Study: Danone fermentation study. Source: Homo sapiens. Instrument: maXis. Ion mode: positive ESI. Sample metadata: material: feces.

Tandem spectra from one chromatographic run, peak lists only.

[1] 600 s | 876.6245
{"masses": [99.0812, 157.1231, 460.2265, 461.2314, 533.2510, 534.2552, 535.2467, 592.2739, 593.2725, 594.2772, 595.2823, 596.2882, 872.5768, 873.0771, 873.5871, 874.1099, 874.5986, 876.6185],
 "heights": [11, 12, 16, 14, 27, 38, 10, 18, 56, 89, 19, 12, 100, 37, 80, 24, 37, 26]}

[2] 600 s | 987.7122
{"masses": [87.0435, 99.0800, 117.0922, 186.1234, 203.1265, 503.3165, 505.3416, 621.4202, 622.4359, 679.4537, 738.5245, 853.5916, 911.6183, 965.6585, 983.7054, 984.7372, 986.1881, 987.7123],
 "heights": [65, 19, 39, 25, 13, 12, 15, 19, 16, 13, 15, 18, 16, 28, 14, 14, 72, 100]}

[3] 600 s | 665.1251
{"masses": [117.0899, 175.1352, 186.1254, 215.1446, 233.1778, 247.8313, 248.1644, 267.1770, 389.2564, 438.2911, 447.2921, 467.3068, 505.3342, 525.3531, 563.3699, 621.4203, 661.4464, 663.4594],
 "heights": [82, 67, 100, 72, 44, 76, 43, 74, 44, 58, 54, 48, 40, 51, 56, 78, 46, 48]}

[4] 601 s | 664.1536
{"masses": [81.0322, 87.0443, 99.0793, 117.0904, 175.1334, 186.1250, 233.1734, 247.8314, 267.1768, 273.1863, 302.2071, 331.2276, 389.2491, 409.2581, 429.2878, 438.2902, 447.2879, 467.3061],
 "heights": [61, 47, 32, 100, 45, 50, 37, 74, 65, 45, 48, 32, 48, 39, 31, 80, 46, 37]}

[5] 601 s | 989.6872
{"masses": [87.0445, 117.0899, 233.1740, 505.3404, 621.4177, 679.4609, 737.4995, 795.5500, 853.5848, 965.6518, 966.1572, 966.6777, 986.1868, 986.6892, 987.2053, 987.6214, 987.7146, 989.6860],
 "heights": [7, 2, 1, 2, 2, 2, 2, 2, 2, 3, 2, 2, 9, 14, 16, 2, 13, 100]}

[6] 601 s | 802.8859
{"masses": [87.0432, 305.1979, 337.1063, 364.2662, 375.9555, 452.7857, 737.5076, 778.6027, 783.5474, 783.8811, 799.5365, 799.6219, 799.6510, 800.5629, 800.8270, 800.8946, 801.2291, 802.8843],
 "heights": [18, 12, 10, 10, 11, 12, 9, 9, 22, 46, 18, 10, 12, 37, 10, 31, 10, 100]}

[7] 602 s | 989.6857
{"masses": [87.0437, 117.0945, 175.1322, 229.1415, 621.4224, 795.5528, 937.6383, 965.6544, 966.1603, 967.1749, 985.2296, 985.7562, 986.1827, 986.6914, 987.1984, 987.3983, 987.7134, 989.6848],
 "heights": [5, 2, 2, 1, 3, 1, 1, 2, 3, 2, 1, 1, 10, 15, 18, 2, 20, 100]}

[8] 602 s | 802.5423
{"masses": [87.0453, 99.0772, 115.0760, 258.1626, 699.4713, 767.5432, 783.5496, 783.8701, 784.5601, 784.8923, 795.5562, 799.4724, 799.5743, 799.6255, 799.9310, 800.5616, 800.8943, 802.5521],
 "heights": [9, 10, 9, 9, 11, 10, 41, 26, 12, 9, 11, 11, 14, 12, 10, 33, 35, 100]}

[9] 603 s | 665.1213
{"masses": [81.0309, 87.0440, 99.0809, 101.0957, 117.0919, 233.1759, 267.1768, 313.1989, 387.2359, 389.2530, 409.2691, 447.2919, 467.3140, 467.8056, 505.3323, 563.3741, 621.4218, 663.4641],
 "heights": [70, 44, 49, 38, 100, 57, 41, 49, 40, 79, 60, 77, 51, 38, 40, 39, 59, 65]}

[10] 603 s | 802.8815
{"masses": [81.0309, 291.2234, 516.9911, 563.3985, 667.0234, 783.5444, 783.8805, 783.9746, 784.2175, 790.8622, 799.4731, 799.5967, 800.0370, 800.5396, 800.6711, 800.8840, 801.2280, 802.8762],
 "heights": [7, 7, 8, 7, 8, 30, 35, 7, 10, 7, 10, 12, 8, 25, 7, 32, 30, 100]}

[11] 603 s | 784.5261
{"masses": [99.0805, 117.0904, 175.1337, 325.2180, 409.2693, 438.7905, 447.2978, 467.8163, 496.3239, 505.3319, 525.3533, 554.3719, 641.9456, 737.5059, 781.8914, 782.2314, 782.5545, 782.9001],
 "heights": [29, 42, 37, 23, 21, 25, 24, 23, 26, 36, 21, 25, 24, 39, 87, 100, 68, 45]}

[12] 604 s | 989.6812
{"masses": [81.0310, 87.0449, 233.1724, 447.2867, 505.3321, 679.4633, 737.5113, 965.6525, 966.1559, 966.6722, 985.7501, 986.1001, 986.1841, 986.6970, 987.2053, 987.6025, 987.7134, 989.6852],
 "heights": [1, 5, 1, 1, 2, 2, 2, 4, 3, 2, 1, 2, 13, 14, 18, 2, 19, 100]}

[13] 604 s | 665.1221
{"masses": [81.0308, 87.0443, 117.0884, 175.1330, 233.1743, 247.8328, 286.8602, 305.8721, 380.7534, 389.2547, 438.2889, 447.2946, 496.3316, 505.3376, 563.3842, 621.4169, 660.1247, 663.4617],
 "heights": [67, 78, 50, 59, 68, 100, 69, 90, 49, 58, 63, 52, 51, 57, 48, 79, 56, 51]}

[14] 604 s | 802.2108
{"masses": [87.0462, 117.0922, 156.0943, 233.1689, 296.1749, 337.1105, 533.3213, 783.5418, 783.9023, 784.2184, 784.5549, 798.9138, 799.4387, 799.4879, 799.5347, 799.5958, 800.5462, 802.2086],
 "heights": [28, 14, 10, 8, 10, 11, 9, 24, 16, 10, 19, 17, 9, 8, 9, 14, 43, 100]}

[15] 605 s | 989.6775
{"masses": [87.0440, 99.0790, 117.0894, 233.1753, 621.4146, 679.4625, 737.5027, 738.4951, 795.5447, 853.5817, 965.6553, 966.1707, 966.6597, 986.1857, 986.6854, 987.1986, 987.7036, 989.6807],
 "heights": [5, 2, 2, 1, 1, 1, 2, 1, 2, 2, 2, 3, 2, 11, 14, 15, 17, 100]}

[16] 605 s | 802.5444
{"masses": [87.0429, 175.1332, 203.1280, 229.1378, 389.2449, 394.2357, 447.2934, 506.3486, 515.3228, 783.5388, 783.8746, 784.2179, 798.8712, 799.6118, 799.6904, 800.0516, 800.5472, 800.8857],
 "heights": [37, 38, 25, 24, 20, 20, 23, 20, 19, 42, 42, 51, 19, 49, 21, 32, 78, 100]}

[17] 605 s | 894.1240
{"masses": [81.0311, 175.1338, 200.1210, 373.2538, 539.2413, 540.2291, 615.2561, 616.2665, 783.8766, 841.8940, 842.2320, 842.5840, 857.9801, 891.1241, 891.6424, 892.1519, 892.5638, 894.1172],
 "heights": [11, 12, 8, 8, 36, 9, 9, 10, 17, 14, 10, 10, 9, 12, 27, 12, 8, 100]}

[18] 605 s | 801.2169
{"masses": [87.0438, 115.0771, 117.0894, 175.1298, 229.1421, 233.1747, 583.3981, 783.5406, 783.8915, 784.1961, 795.5626, 797.5486, 797.6533, 798.6254, 798.8827, 799.5129, 799.5939, 801.2268],
 "heights": [79, 24, 25, 23, 29, 44, 25, 26, 24, 24, 38, 30, 31, 23, 27, 25, 46, 100]}

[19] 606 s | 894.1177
{"masses": [157.1207, 200.1208, 337.1064, 489.0158, 539.2422, 540.2448, 615.2505, 742.5018, 783.5341, 840.8946, 841.8976, 842.2621, 891.1543, 891.5991, 891.6459, 892.1501, 892.2440, 894.1185],
 "heights": [8, 10, 8, 8, 25, 15, 16, 7, 8, 10, 8, 7, 14, 8, 22, 11, 12, 100]}

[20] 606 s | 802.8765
{"masses": [87.0417, 99.0793, 145.0840, 203.1283, 258.1592, 313.1894, 362.7472, 554.3715, 774.4699, 783.5320, 783.8663, 784.2108, 799.5524, 799.6270, 800.5527, 800.8941, 801.2294, 802.8813],
 "heights": [25, 10, 7, 9, 7, 6, 7, 11, 7, 12, 14, 26, 11, 13, 9, 35, 25, 100]}

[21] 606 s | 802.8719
{"masses": [87.0435, 175.1286, 200.1239, 287.1929, 783.5387, 783.8649, 795.5657, 799.2112, 799.5132, 799.6281, 799.9304, 800.5533, 800.6107, 800.8835, 800.9995, 801.1212, 801.2215, 802.8792],
 "heights": [23, 5, 13, 5, 11, 11, 6, 7, 9, 12, 5, 29, 10, 44, 5, 5, 38, 100]}

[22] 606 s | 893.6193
{"masses": [157.1172, 206.1359, 356.1468, 466.2889, 539.2488, 540.2420, 612.4302, 802.8756, 808.0408, 824.7956, 835.5846, 841.5825, 855.2831, 889.7388, 889.8940, 891.1459, 891.6562, 893.6194],
 "heights": [5, 5, 5, 5, 27, 9, 6, 6, 6, 5, 6, 6, 5, 5, 5, 28, 19, 100]}

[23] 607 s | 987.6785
{"masses": [87.0433, 99.0836, 175.1334, 446.2572, 505.3303, 621.4274, 679.4586, 737.4938, 738.5206, 795.5663, 937.1417, 965.6749, 966.1470, 966.6598, 967.1619, 983.7131, 984.7028, 985.2299],
 "heights": [100, 34, 23, 23, 34, 39, 36, 29, 32, 27, 27, 36, 50, 65, 27, 24, 27, 48]}

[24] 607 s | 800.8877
{"masses": [81.0687, 87.0441, 101.0689, 200.1228, 203.1317, 258.1602, 287.1829, 389.2533, 475.2843, 533.3397, 783.5309, 784.2131, 787.1901, 793.2360, 798.6060, 799.0336, 799.2300, 800.8855],
 "heights": [25, 69, 26, 46, 35, 27, 39, 24, 28, 24, 30, 28, 28, 28, 30, 28, 57, 100]}

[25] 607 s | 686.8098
{"masses": [87.0446, 157.1210, 175.1377, 273.1823, 294.9444, 300.2025, 363.9134, 438.2859, 518.9792, 621.4203, 661.6793, 667.4488, 667.7962, 679.4874, 683.9477, 684.4490, 685.1554, 686.8072],
 "heights": [17, 12, 19, 17, 8, 9, 11, 9, 9, 9, 8, 29, 28, 8, 12, 17, 13, 100]}

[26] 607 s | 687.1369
{"masses": [87.0444, 115.0729, 215.1452, 229.1456, 233.1805, 244.1602, 305.8724, 647.0134, 667.4728, 667.7868, 668.1139, 683.4805, 684.4865, 684.8036, 685.1427, 685.1824, 685.4328, 687.1374],
 "heights": [7, 5, 7, 6, 7, 6, 9, 6, 6, 14, 8, 8, 7, 6, 8, 6, 100, 62]}

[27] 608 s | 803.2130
{"masses": [87.0430, 99.0801, 197.1129, 233.1708, 783.5450, 783.8680, 784.2059, 796.5627, 799.2246, 799.6240, 799.9023, 800.5602, 800.6080, 800.6595, 800.8879, 801.2456, 801.5572, 803.2208],
 "heights": [25, 11, 11, 16, 10, 29, 14, 12, 8, 24, 8, 55, 14, 9, 37, 30, 33, 100]}

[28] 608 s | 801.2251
{"masses": [87.0449, 117.0883, 145.0808, 304.2193, 329.2064, 337.1086, 342.7190, 496.3646, 525.8608, 553.3631, 737.4916, 783.8674, 787.5199, 795.5667, 797.5575, 799.2064, 799.6037, 801.2151],
 "heights": [59, 32, 33, 26, 29, 33, 30, 38, 31, 29, 35, 48, 42, 27, 27, 30, 100, 83]}

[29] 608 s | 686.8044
{"masses": [99.0851, 117.0921, 175.1354, 215.1464, 244.1691, 247.8266, 273.1845, 305.8793, 371.2389, 621.4092, 667.4578, 667.7920, 679.4709, 683.4356, 684.4469, 684.4887, 685.1482, 686.8043],
 "heights": [6, 10, 7, 8, 8, 6, 6, 6, 6, 6, 8, 14, 6, 6, 8, 7, 9, 100]}

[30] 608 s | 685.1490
{"masses": [87.0448, 117.0890, 175.1316, 186.1228, 203.1262, 215.1437, 302.2124, 337.1108, 345.8634, 367.1279, 438.2906, 525.3391, 667.4617, 679.4908, 681.5635, 682.5531, 683.4651, 685.1592],
 "heights": [55, 58, 38, 33, 56, 46, 32, 100, 42, 39, 32, 39, 58, 37, 37, 43, 86, 45]}

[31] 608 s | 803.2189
{"masses": [87.0444, 99.0783, 157.1198, 200.1164, 467.3065, 744.8273, 783.5438, 783.8675, 784.2159, 799.2410, 799.5721, 799.6279, 800.5536, 800.8914, 801.1124, 801.2224, 801.5594, 803.2175],
 "heights": [26, 13, 14, 11, 11, 13, 19, 18, 11, 11, 15, 27, 60, 45, 11, 35, 36, 100]}

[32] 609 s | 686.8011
{"masses": [99.0806, 117.0907, 175.1410, 186.1239, 197.1172, 244.1626, 247.8335, 272.1792, 273.1855, 302.2082, 438.3115, 574.3934, 667.4515, 667.7963, 679.8077, 683.6208, 685.1525, 686.8030],
 "heights": [6, 12, 4, 4, 4, 5, 4, 5, 4, 4, 4, 4, 4, 8, 5, 4, 7, 100]}

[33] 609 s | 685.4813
{"masses": [87.0428, 115.0758, 117.0887, 186.1221, 215.1413, 273.1829, 274.2102, 291.8724, 305.8727, 306.2059, 313.2052, 338.1028, 485.3462, 525.3536, 603.4243, 661.4480, 683.3659, 683.4678],
 "heights": [53, 55, 65, 100, 88, 78, 58, 59, 73, 51, 55, 80, 49, 48, 64, 49, 57, 75]}

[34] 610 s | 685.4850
{"masses": [81.0288, 87.0433, 117.0879, 131.0368, 175.1357, 215.1481, 233.1764, 276.8467, 305.8610, 315.1918, 380.2401, 445.2787, 447.3000, 505.3313, 554.8663, 621.4133, 680.4690, 683.5383],
 "heights": [56, 71, 50, 41, 88, 79, 100, 44, 53, 41, 55, 62, 46, 59, 43, 64, 48, 50]}

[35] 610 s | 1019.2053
{"masses": [87.0457, 99.0837, 147.0074, 233.1698, 374.2314, 733.4720, 888.3052, 988.6500, 995.1909, 1015.2267, 1015.7313, 1016.0513, 1016.2009, 1016.7272, 1017.2239, 1017.4538, 1017.6810, 1019.2017],
 "heights": [6, 5, 6, 6, 5, 6, 6, 5, 12, 18, 9, 6, 14, 26, 17, 6, 68, 100]}

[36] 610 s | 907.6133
{"masses": [81.0298, 87.0430, 157.1242, 247.8368, 591.3983, 597.4102, 798.5639, 854.8505, 874.1213, 885.1151, 903.1248, 903.6539, 903.9658, 904.1309, 904.6185, 905.1359, 905.6442, 907.6125],
 "heights": [9, 12, 9, 9, 9, 13, 14, 9, 12, 18, 15, 14, 11, 9, 11, 76, 41, 100]}

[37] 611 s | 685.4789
{"masses": [81.0315, 87.0463, 117.0922, 157.1045, 175.1333, 186.1178, 244.1642, 247.8296, 267.1755, 305.8751, 306.2032, 367.1396, 371.2359, 380.2410, 389.2543, 546.3712, 679.4624, 683.4256],
 "heights": [46, 49, 97, 40, 81, 100, 92, 40, 47, 51, 76, 40, 39, 46, 47, 41, 41, 44]}

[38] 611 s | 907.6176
{"masses": [99.0793, 157.1238, 335.9127, 337.1003, 461.8208, 687.4738, 855.5927, 884.6288, 885.1108, 903.1100, 903.1597, 903.6154, 904.6234, 904.7345, 905.1378, 905.6073, 905.6572, 907.6125],
 "heights": [14, 13, 7, 8, 7, 7, 10, 15, 9, 12, 7, 23, 24, 8, 33, 10, 26, 100]}

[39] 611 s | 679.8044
{"masses": [99.0772, 117.0906, 175.1337, 273.1881, 337.0544, 337.1029, 338.1111, 365.1356, 366.1382, 367.1388, 383.1438, 632.4116, 663.4553, 676.4511, 676.7787, 677.1021, 677.4059, 677.4733],
 "heights": [2, 5, 4, 2, 2, 61, 9, 100, 17, 4, 2, 2, 2, 3, 3, 2, 12, 4]}

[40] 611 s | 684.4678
{"masses": [87.0449, 117.0884, 175.1338, 186.1253, 215.1570, 302.2112, 305.8718, 339.1051, 365.1375, 366.1331, 367.1398, 389.2527, 409.2663, 410.2702, 429.2817, 563.3683, 679.4587, 681.6130],
 "heights": [64, 86, 74, 54, 36, 34, 31, 66, 45, 100, 69, 31, 32, 36, 53, 32, 33, 36]}

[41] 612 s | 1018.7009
{"masses": [87.0430, 157.1026, 186.1219, 337.1032, 341.1906, 429.2743, 932.6531, 995.1927, 1015.2133, 1015.2775, 1015.3262, 1015.7124, 1016.2244, 1016.3676, 1016.7259, 1016.9476, 1017.1064, 1018.7000],
 "heights": [6, 3, 3, 3, 4, 3, 3, 5, 20, 6, 3, 22, 19, 3, 17, 3, 4, 100]}

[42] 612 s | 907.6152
{"masses": [101.0740, 365.1403, 803.5360, 856.0818, 863.5615, 872.6213, 884.6043, 885.1106, 885.5806, 903.1222, 903.5303, 903.6076, 904.1323, 904.6135, 905.1255, 905.6342, 905.7020, 907.6202],
 "heights": [7, 6, 6, 6, 8, 6, 7, 9, 7, 7, 7, 14, 8, 10, 26, 29, 9, 100]}

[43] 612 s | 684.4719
{"masses": [81.0317, 87.0423, 117.0919, 157.1233, 175.1361, 186.1282, 215.1454, 233.1709, 244.1639, 267.1730, 286.8626, 313.1983, 367.1501, 505.3312, 679.4712, 680.4767, 680.9613, 684.4769],
 "heights": [77, 79, 85, 55, 53, 44, 58, 53, 90, 96, 40, 50, 41, 65, 39, 70, 84, 100]}

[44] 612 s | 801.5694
{"masses": [87.0442, 99.0821, 175.1347, 287.1805, 337.1016, 447.2978, 452.2852, 583.4025, 783.5333, 784.5435, 787.2054, 798.8973, 799.2338, 799.5511, 799.6251, 799.9250, 800.0300, 801.5775],
 "heights": [39, 46, 35, 20, 21, 28, 20, 28, 33, 21, 25, 49, 33, 40, 50, 28, 34, 100]}

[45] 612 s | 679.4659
{"masses": [81.0301, 87.0446, 117.0902, 175.1310, 215.1474, 247.8295, 322.7203, 337.1047, 337.1562, 338.1063, 365.1343, 366.1405, 631.3944, 663.4452, 676.4384, 677.1125, 677.4056, 677.7897],
 "heights": [3, 2, 5, 3, 3, 2, 3, 51, 2, 12, 100, 22, 4, 3, 3, 5, 17, 2]}

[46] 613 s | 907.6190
{"masses": [99.0796, 177.1171, 242.2852, 293.2046, 429.3088, 736.4642, 863.5879, 873.6025, 884.6281, 885.1146, 885.6125, 903.6393, 904.1208, 904.6236, 905.1418, 905.5737, 905.6429, 907.6212],
 "heights": [8, 6, 11, 9, 7, 7, 8, 8, 12, 15, 9, 14, 7, 15, 36, 9, 15, 100]}

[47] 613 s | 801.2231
{"masses": [87.0435, 101.0971, 117.0905, 258.1633, 331.2166, 337.1006, 385.2344, 467.3083, 525.3512, 563.3748, 622.4249, 728.5301, 783.5397, 797.8702, 798.9026, 799.5810, 799.6304, 801.2321],
 "heights": [69, 19, 45, 20, 23, 18, 17, 24, 26, 18, 21, 18, 28, 23, 17, 58, 66, 100]}

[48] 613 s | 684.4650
{"masses": [81.0311, 87.0425, 99.0803, 117.0909, 175.1289, 186.1243, 247.8303, 248.1628, 305.8725, 331.2080, 337.1064, 338.1020, 365.1340, 367.1439, 389.2552, 487.3117, 506.3460, 679.4607],
 "heights": [78, 96, 66, 70, 72, 63, 57, 71, 55, 68, 68, 61, 81, 100, 63, 55, 78, 63]}

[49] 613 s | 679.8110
{"masses": [87.0438, 117.0898, 233.1727, 267.1793, 337.0474, 337.1036, 338.1055, 365.1345, 366.1394, 367.1418, 438.2857, 467.8135, 495.2613, 631.4075, 663.4501, 676.4497, 677.1437, 677.4055],
 "heights": [3, 5, 2, 2, 2, 41, 12, 100, 25, 6, 2, 2, 2, 2, 2, 4, 2, 18]}

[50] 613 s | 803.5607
{"masses": [99.0809, 186.1268, 313.1932, 467.3079, 505.3343, 661.4377, 737.5104, 783.8898, 795.5509, 796.5621, 799.5621, 799.6319, 800.5561, 800.8860, 801.2271, 801.5715, 801.9166, 803.5604],
 "heights": [9, 10, 10, 10, 10, 11, 10, 17, 14, 11, 16, 13, 24, 33, 81, 36, 24, 100]}

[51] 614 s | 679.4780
{"masses": [81.0312, 87.0440, 117.0913, 215.1416, 244.1736, 247.8286, 282.1952, 307.6901, 337.1024, 338.1053, 365.1346, 366.1393, 367.1469, 551.3328, 676.7911, 677.1224, 677.3371, 677.4077],
 "heights": [8, 4, 10, 7, 2, 6, 3, 2, 48, 9, 100, 24, 3, 3, 3, 4, 3, 20]}

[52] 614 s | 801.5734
{"masses": [81.0314, 87.0434, 325.2142, 383.2597, 487.3271, 496.3338, 505.3346, 525.8537, 679.4662, 737.4995, 783.8791, 784.2101, 797.5703, 798.4980, 799.2363, 799.5513, 799.6355, 801.5771],
 "heights": [39, 56, 38, 36, 32, 41, 33, 29, 41, 27, 43, 30, 33, 31, 28, 47, 63, 100]}

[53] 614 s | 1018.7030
{"masses": [87.0438, 117.0933, 175.1350, 244.1715, 603.4119, 737.5077, 969.6678, 994.6801, 995.1874, 995.6780, 1014.7502, 1015.1203, 1015.2134, 1015.7063, 1016.2162, 1016.7322, 1017.1793, 1018.7054],
 "heights": [4, 2, 3, 1, 2, 2, 2, 5, 3, 3, 2, 2, 18, 20, 23, 18, 4, 100]}

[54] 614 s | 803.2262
{"masses": [87.0436, 175.1348, 200.1230, 247.8365, 383.2558, 409.7752, 496.3241, 583.4012, 583.8944, 783.5320, 799.6161, 799.9125, 800.5556, 800.6414, 800.8766, 801.2339, 801.5573, 803.2211],
 "heights": [9, 8, 6, 5, 4, 5, 5, 5, 7, 7, 5, 8, 22, 5, 10, 19, 25, 100]}

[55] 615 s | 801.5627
{"masses": [81.0318, 87.0448, 117.0897, 200.1200, 409.2624, 447.2873, 496.3260, 496.8324, 553.8743, 583.3999, 603.4111, 765.5225, 796.5609, 799.2498, 799.5484, 799.5847, 799.6470, 801.5619],
 "heights": [55, 51, 47, 39, 46, 41, 43, 55, 37, 39, 39, 36, 43, 38, 60, 54, 40, 100]}

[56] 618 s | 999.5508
{"masses": [337.1034, 338.1065, 339.1139, 685.4338, 686.4401, 687.4420, 999.5513],
 "heights": [100, 19, 3, 17, 7, 2, 2]}

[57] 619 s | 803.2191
{"masses": [87.0442, 117.0893, 267.1793, 325.2162, 409.2698, 525.3474, 525.8546, 563.3749, 583.3884, 737.4990, 795.5445, 796.5611, 799.8964, 800.5480, 800.8859, 801.2341, 801.5710, 803.2168],
 "heights": [3, 4, 3, 3, 4, 3, 4, 3, 3, 3, 5, 3, 3, 8, 5, 16, 17, 100]}

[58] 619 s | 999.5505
{"masses": [337.0363, 337.1031, 338.1063, 339.1089, 685.4338, 686.4416, 687.4353, 996.6716, 997.6673, 999.5444],
 "heights": [2, 100, 17, 3, 18, 6, 2, 1, 1, 2]}

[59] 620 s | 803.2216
{"masses": [87.0420, 99.0813, 115.0752, 496.3207, 583.3847, 641.4277, 737.5081, 795.5436, 795.9004, 796.5579, 799.5792, 799.6317, 800.5635, 800.8936, 801.0782, 801.2327, 801.5644, 803.2215],
 "heights": [3, 2, 3, 2, 4, 3, 3, 3, 3, 3, 4, 3, 7, 5, 2, 19, 28, 100]}

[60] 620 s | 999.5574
{"masses": [337.0435, 337.1038, 338.1047, 339.1068, 341.2307, 685.4385, 686.4366, 687.4460, 996.6768, 997.0262, 999.5463],
 "heights": [3, 100, 14, 2, 1, 15, 7, 2, 1, 1, 1]}
